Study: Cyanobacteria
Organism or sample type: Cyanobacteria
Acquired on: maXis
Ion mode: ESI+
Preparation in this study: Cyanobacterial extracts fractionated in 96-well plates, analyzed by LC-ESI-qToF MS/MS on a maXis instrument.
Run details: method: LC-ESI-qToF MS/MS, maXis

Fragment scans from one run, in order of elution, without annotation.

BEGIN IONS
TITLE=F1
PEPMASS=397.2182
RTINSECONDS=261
189.078 50
301.135 60
306.083 53
308.090 44
319.149 56
324.092 50
340.123 48
367.107 60
382.200 50
397.221 100
END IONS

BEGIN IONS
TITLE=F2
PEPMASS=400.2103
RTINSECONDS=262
300.157 4
318.168 8
319.154 6
339.109 3
340.118 3
355.146 3
367.108 13
382.196 6
398.127 9
400.210 100
END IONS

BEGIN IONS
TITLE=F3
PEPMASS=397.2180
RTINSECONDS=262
278.082 43
279.093 43
307.088 34
318.164 47
327.185 35
339.106 35
340.130 46
355.140 34
367.106 100
368.112 42
END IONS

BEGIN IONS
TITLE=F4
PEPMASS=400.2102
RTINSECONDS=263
203.090 6
319.152 6
338.104 7
339.110 7
340.120 7
367.108 27
368.112 5
382.199 9
398.127 26
400.210 100
END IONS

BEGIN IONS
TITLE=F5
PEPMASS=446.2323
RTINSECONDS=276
219.108 7
234.138 5
272.126 4
313.966 5
344.684 4
358.157 5
370.886 5
427.193 5
444.183 6
446.232 100
END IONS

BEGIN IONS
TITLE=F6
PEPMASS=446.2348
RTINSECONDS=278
193.134 12
231.143 13
233.130 12
257.109 16
276.068 16
298.252 15
308.153 18
344.226 13
415.147 12
446.233 100
END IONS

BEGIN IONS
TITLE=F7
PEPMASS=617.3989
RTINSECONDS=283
128.073 11
257.115 29
265.096 13
309.208 13
312.149 11
313.170 18
331.184 100
332.191 13
333.212 14
437.922 12
END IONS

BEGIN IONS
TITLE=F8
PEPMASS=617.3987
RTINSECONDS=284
216.110 9
245.115 12
257.111 15
258.117 9
309.202 14
313.171 20
329.169 11
331.185 100
332.190 33
333.205 23
END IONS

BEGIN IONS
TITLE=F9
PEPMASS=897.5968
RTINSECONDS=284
239.096 43
257.106 72
275.117 42
307.160 50
325.170 83
343.178 32
439.239 22
507.299 27
611.382 100
612.387 37
END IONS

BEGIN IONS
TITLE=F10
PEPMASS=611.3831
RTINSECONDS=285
227.094 21
239.096 55
240.096 18
257.104 84
258.109 16
275.116 48
307.159 45
308.161 13
325.168 100
343.178 47
END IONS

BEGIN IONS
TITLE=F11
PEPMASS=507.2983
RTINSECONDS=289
234.091 27
275.118 27
277.085 30
290.117 37
307.158 47
358.239 54
368.206 31
376.242 30
380.218 31
398.230 100
END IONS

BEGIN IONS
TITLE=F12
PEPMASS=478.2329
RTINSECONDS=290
257.104 3
275.201 3
309.200 3
343.181 3
393.225 3
401.282 3
442.251 3
467.157 3
476.176 4
478.234 100
END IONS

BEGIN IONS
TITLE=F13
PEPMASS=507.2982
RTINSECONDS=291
203.107 41
348.671 45
358.245 51
376.244 78
398.229 100
399.237 48
408.221 48
492.192 54
504.266 46
507.301 70
END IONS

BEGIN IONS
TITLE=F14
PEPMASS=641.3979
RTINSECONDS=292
207.102 13
246.160 25
267.133 24
268.137 20
297.135 16
331.189 18
333.203 100
334.206 23
355.183 60
356.185 23
END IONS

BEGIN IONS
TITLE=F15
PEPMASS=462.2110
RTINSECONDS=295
189.120 11
211.061 10
261.148 12
366.238 19
368.196 10
398.214 98
399.211 17
459.250 11
460.210 33
462.207 100
END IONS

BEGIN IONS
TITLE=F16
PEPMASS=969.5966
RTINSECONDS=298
291.125 31
292.131 23
309.138 33
331.159 100
332.164 30
349.168 92
350.175 34
367.178 43
383.181 22
659.384 20
END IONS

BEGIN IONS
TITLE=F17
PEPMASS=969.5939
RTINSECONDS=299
229.076 18
251.097 18
269.109 22
291.127 29
309.135 25
331.157 96
332.159 21
349.167 100
350.169 24
367.181 54
END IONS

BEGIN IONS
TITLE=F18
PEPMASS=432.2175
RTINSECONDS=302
105.065 8
107.086 8
247.129 9
305.201 8
331.270 9
333.205 8
347.186 7
414.202 12
429.286 10
432.218 100
END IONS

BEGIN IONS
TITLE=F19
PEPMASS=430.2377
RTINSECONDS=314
183.030 12
195.782 11
269.130 10
287.162 10
309.062 11
373.179 10
414.203 22
428.197 16
428.699 12
430.242 100
END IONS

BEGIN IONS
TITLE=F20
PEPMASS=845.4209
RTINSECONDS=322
301.176 100
302.173 12
564.312 16
571.386 18
572.398 16
573.343 15
574.352 23
665.357 14
725.382 24
845.419 60
END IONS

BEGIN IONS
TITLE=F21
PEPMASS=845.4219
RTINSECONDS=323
301.175 100
302.180 48
321.016 7
571.399 21
572.391 23
573.345 21
578.334 6
665.351 9
785.410 12
845.428 15
END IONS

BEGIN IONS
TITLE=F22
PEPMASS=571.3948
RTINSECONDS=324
133.101 10
235.202 7
279.192 8
301.175 100
302.178 17
303.186 6
327.183 19
425.305 18
425.808 12
426.307 9
END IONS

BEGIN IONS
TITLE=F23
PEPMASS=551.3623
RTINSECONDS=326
263.129 5
279.193 100
280.197 14
293.209 25
313.167 4
551.361 7
END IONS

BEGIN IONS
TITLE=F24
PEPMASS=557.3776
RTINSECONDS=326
109.098 14
171.059 8
225.219 11
272.236 11
289.175 9
301.175 100
302.178 26
456.223 11
526.361 14
537.372 8
END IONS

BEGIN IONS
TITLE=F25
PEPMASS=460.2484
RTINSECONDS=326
125.099 5
158.066 5
188.105 8
196.119 5
281.163 5
332.224 5
333.168 5
336.229 6
458.210 7
460.249 100
END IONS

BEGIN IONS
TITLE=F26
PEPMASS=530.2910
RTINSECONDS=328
188.106 7
268.173 14
284.205 7
285.184 11
299.202 8
336.136 8
366.236 9
432.217 8
448.210 12
530.289 100
END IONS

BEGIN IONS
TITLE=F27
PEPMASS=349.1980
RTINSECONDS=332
99.077 8
184.077 8
187.111 8
192.134 8
224.067 8
296.179 8
311.133 9
347.193 12
347.217 13
349.199 100
END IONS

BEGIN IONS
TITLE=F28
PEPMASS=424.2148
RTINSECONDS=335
126.001 14
166.034 22
168.047 100
169.050 16
178.068 13
180.052 12
208.074 14
238.089 13
360.231 12
424.211 20
END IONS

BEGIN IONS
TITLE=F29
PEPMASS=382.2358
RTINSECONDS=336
136.074 10
142.086 8
145.106 10
197.102 14
208.114 9
252.147 8
313.168 23
362.268 13
380.274 23
382.235 100
END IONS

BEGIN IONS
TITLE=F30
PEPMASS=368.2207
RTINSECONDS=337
169.014 13
189.073 10
228.098 8
293.208 21
299.184 8
313.067 8
345.172 8
345.205 8
353.280 10
368.219 100
END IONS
